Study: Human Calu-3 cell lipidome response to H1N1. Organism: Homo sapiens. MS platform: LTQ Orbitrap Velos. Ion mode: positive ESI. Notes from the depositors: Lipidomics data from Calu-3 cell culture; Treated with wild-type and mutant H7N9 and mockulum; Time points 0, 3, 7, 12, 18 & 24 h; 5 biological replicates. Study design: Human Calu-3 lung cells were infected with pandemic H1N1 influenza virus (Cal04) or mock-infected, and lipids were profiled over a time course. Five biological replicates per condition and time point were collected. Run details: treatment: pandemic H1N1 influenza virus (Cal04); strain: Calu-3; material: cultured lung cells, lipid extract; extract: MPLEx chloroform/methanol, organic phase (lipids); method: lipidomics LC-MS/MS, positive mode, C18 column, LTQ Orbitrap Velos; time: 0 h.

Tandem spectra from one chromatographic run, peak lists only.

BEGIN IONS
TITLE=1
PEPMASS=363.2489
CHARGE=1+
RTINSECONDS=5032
149.0213 49
220.9443 44
222.9729 20
223.9756 10
224.9754 14
242.9415 92
251.0427 23
262.9908 64
264.9973 10
266.0002 10
266.9986 71
302.9724 24
305.0370 100
307.1057 21
END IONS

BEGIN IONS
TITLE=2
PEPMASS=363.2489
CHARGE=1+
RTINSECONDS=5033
99.0758 28
148.9681 22
246.2977 5
247.0753 100
265.1086 24
303.0081 55
304.0520 8
305.0290 32
307.0788 6
317.1585 8
320.1386 5
321.2150 7
345.2148 67
346.2388 13
END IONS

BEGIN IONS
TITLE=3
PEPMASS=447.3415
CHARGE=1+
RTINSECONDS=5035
141.1127 74
149.0514 7
289.1510 100
307.2088 36
359.2654 4
387.0687 11
388.2724 3
389.1365 16
402.3798 3
404.1346 3
405.0972 5
429.3705 30
430.3085 17
431.1213 3
END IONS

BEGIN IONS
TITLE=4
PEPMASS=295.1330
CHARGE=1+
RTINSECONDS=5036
95.0843 47
109.0999 57
123.0784 48
123.1152 37
137.1051 33
137.9987 82
149.1300 33
161.9986 33
179.0241 100
193.0290 62
207.0956 60
222.9717 54
224.9746 66
277.1952 58
END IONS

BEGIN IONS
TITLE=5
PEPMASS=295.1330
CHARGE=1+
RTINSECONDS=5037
123.1175 5
157.0768 4
165.1174 6
179.1348 11
235.1216 37
237.1284 23
239.2314 5
248.2024 5
253.0891 7
259.3192 11
263.1855 6
267.3263 8
277.1689 100
278.1960 10
END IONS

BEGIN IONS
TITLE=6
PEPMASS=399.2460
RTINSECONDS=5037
98.9828 5
101.0583 6
101.0947 10
111.0426 14
129.0529 10
143.0084 14
199.0698 100
243.0957 5
299.1572 31
312.8806 7
313.8806 5
314.8967 37
315.8979 23
381.3123 4
END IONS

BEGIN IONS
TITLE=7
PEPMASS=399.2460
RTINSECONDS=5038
199.1058 13
255.1693 12
273.2132 3
299.1328 100
325.2986 2
339.1179 4
353.3458 3
381.2618 12
END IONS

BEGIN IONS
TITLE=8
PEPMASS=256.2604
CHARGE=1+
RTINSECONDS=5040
124.0990 7
172.1668 7
194.0641 6
196.1711 39
197.0983 8
198.1555 26
212.0075 6
213.1309 14
214.1443 11
220.2520 32
224.1163 5
228.2869 19
238.1787 100
239.1280 88
END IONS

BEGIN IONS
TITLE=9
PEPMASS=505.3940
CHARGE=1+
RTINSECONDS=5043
421.4363 8
429.1274 10
433.3835 13
445.1165 51
446.0816 13
447.2442 29
448.0815 10
459.4555 25
461.0807 14
462.1809 8
463.3069 11
487.4409 100
488.3734 92
496.8584 66
END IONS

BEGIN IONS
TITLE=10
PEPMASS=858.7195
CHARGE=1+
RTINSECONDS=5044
183.9886 100
185.1166 5
482.3824 2
574.0878 2
588.4290 3
675.8445 4
799.4318 8
800.9170 6
840.6812 12
841.6024 21
849.0460 5
END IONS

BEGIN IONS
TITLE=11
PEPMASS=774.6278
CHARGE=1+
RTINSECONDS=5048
184.0527 100
482.2456 6
544.7708 5
600.2778 5
651.6819 5
686.7163 8
713.1914 9
714.4749 17
717.0497 6
731.5554 17
738.2920 8
746.9480 5
756.7338 32
757.4777 8
END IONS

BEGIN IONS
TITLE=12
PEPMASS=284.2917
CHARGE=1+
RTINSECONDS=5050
172.1810 11
178.1586 7
209.2675 10
214.1467 13
224.1742 19
238.2703 14
239.1201 13
241.1858 14
242.1731 28
242.8739 6
249.2322 9
256.2489 8
266.1814 100
267.2597 31
END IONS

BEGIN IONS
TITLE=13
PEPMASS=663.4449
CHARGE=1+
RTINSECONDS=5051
439.1971 13
495.2591 100
551.3203 69
607.3817 19
END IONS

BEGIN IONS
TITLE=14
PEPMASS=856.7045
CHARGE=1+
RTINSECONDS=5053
183.9540 100
571.2074 4
592.5930 3
599.6768 5
769.5757 4
771.8247 3
796.0795 3
796.6880 5
797.8022 12
798.8254 3
813.1321 3
838.2709 11
839.1205 6
839.8076 6
END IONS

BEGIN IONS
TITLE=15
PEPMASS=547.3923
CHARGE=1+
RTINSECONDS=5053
109.0997 3
121.0630 3
133.0843 11
165.0881 3
179.0236 3
193.0103 15
224.9718 2
247.2074 2
248.2080 3
263.0140 10
292.2310 4
305.1341 100
467.2118 4
547.3926 2
END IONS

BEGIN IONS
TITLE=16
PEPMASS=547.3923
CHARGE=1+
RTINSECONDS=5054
305.0927 100
323.1270 19
417.4005 9
435.2701 66
463.3194 3
470.8755 3
487.2136 16
488.1468 5
489.2717 12
511.3758 6
524.9458 3
529.4446 26
530.4022 46
538.3257 6
END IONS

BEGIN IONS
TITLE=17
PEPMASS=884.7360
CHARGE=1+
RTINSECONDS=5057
184.0077 100
598.2236 9
697.3138 6
698.4308 7
750.5668 6
754.9591 6
802.5844 8
821.6241 7
824.5901 19
825.9364 12
848.7146 6
866.7428 13
868.2413 7
876.9958 6
END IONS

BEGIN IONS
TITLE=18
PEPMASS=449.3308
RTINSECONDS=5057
123.0790 17
137.9983 21
149.0220 19
166.9962 17
179.0239 59
223.9905 15
224.9755 56
263.9986 22
264.9786 36
265.9787 17
266.0025 34
266.9824 100
304.9407 29
391.2206 26
END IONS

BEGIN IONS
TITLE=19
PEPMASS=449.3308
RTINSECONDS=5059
150.9483 9
290.3086 10
291.1581 8
308.2029 9
361.3525 14
386.3172 9
389.0638 61
391.1527 56
405.1781 8
407.1402 10
417.2892 15
431.3064 100
432.2973 20
433.4460 9
END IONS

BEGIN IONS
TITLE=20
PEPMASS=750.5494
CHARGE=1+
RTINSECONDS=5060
184.0706 100
185.0742 17
186.0758 5
314.8933 3
316.8984 4
387.2868 5
398.9905 15
399.9907 16
400.9911 35
465.9437 2
END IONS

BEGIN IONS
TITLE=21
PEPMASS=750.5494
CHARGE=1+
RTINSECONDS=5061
184.0571 48
364.1124 67
390.3221 53
674.6619 21
689.9178 38
690.7347 51
691.8525 91
692.9042 100
706.6378 22
707.6942 36
715.6184 30
732.1487 90
732.8804 70
733.5844 37
END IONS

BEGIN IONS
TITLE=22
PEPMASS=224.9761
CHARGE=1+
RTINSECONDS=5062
111.0251 3
149.1186 3
164.0979 10
164.9680 9
168.1116 16
169.0087 9
179.0950 30
182.1373 9
183.0576 9
183.9459 4
189.1600 13
206.0999 5
207.1424 100
208.1979 10
END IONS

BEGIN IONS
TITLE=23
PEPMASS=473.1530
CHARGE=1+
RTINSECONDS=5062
109.0993 7
116.9665 43
195.0332 100
207.9669 6
217.0378 13
237.0794 13
263.0433 12
305.0896 31
319.1047 7
320.9634 13
361.1517 89
363.1638 6
415.2211 6
417.2123 43
END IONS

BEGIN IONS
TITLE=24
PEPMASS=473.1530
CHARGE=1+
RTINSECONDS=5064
237.0653 52
362.9828 9
385.2876 9
393.2786 9
412.2645 9
413.1846 26
414.1810 6
415.2580 21
417.2985 100
429.0000 14
437.0911 13
454.3803 7
455.3360 27
456.4109 17
END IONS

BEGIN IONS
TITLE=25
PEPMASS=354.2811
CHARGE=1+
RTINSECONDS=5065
103.0395 100
118.1327 6
175.0405 85
222.2141 3
266.1292 6
294.1061 8
295.0940 6
308.1445 3
311.0839 3
312.2008 6
318.2799 3
319.2663 3
336.3002 37
337.2138 45
END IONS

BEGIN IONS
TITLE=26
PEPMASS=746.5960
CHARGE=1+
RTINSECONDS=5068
184.0177 100
482.3156 2
490.5692 3
547.4813 18
605.6211 36
661.5334 2
686.3252 11
687.4335 3
688.3237 7
700.1469 3
703.5341 6
727.9495 7
728.8358 20
729.6298 20
END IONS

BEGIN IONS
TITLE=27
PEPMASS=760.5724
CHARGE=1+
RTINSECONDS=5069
183.9812 100
281.0269 7
282.1963 6
503.1519 5
504.2872 6
505.1859 13
547.3493 14
699.7701 6
700.4556 9
701.3008 6
702.1890 8
741.9424 6
742.7437 16
743.6381 21
END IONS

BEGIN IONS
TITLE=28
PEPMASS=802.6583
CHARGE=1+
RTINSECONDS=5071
184.0573 100
545.5163 9
619.6260 12
699.6521 4
702.3866 5
739.5972 6
742.4595 10
743.1984 4
759.3717 8
768.2278 6
781.3463 4
784.6921 20
785.5613 9
786.5447 4
END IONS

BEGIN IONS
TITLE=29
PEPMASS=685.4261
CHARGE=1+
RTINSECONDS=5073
341.0474 14
342.1161 12
355.1986 15
356.0476 19
429.0906 51
430.1060 100
455.3584 9
621.8863 9
625.1960 43
627.2224 14
649.3480 8
666.9058 8
667.6218 58
668.5834 19
END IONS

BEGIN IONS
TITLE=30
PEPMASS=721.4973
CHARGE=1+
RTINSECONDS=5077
184.0599 100
595.2632 9
617.0751 9
623.6552 9
660.5836 13
661.3350 46
663.1459 19
677.3055 11
678.5323 14
686.2122 9
702.7006 17
703.4984 52
704.4707 20
712.6410 17
END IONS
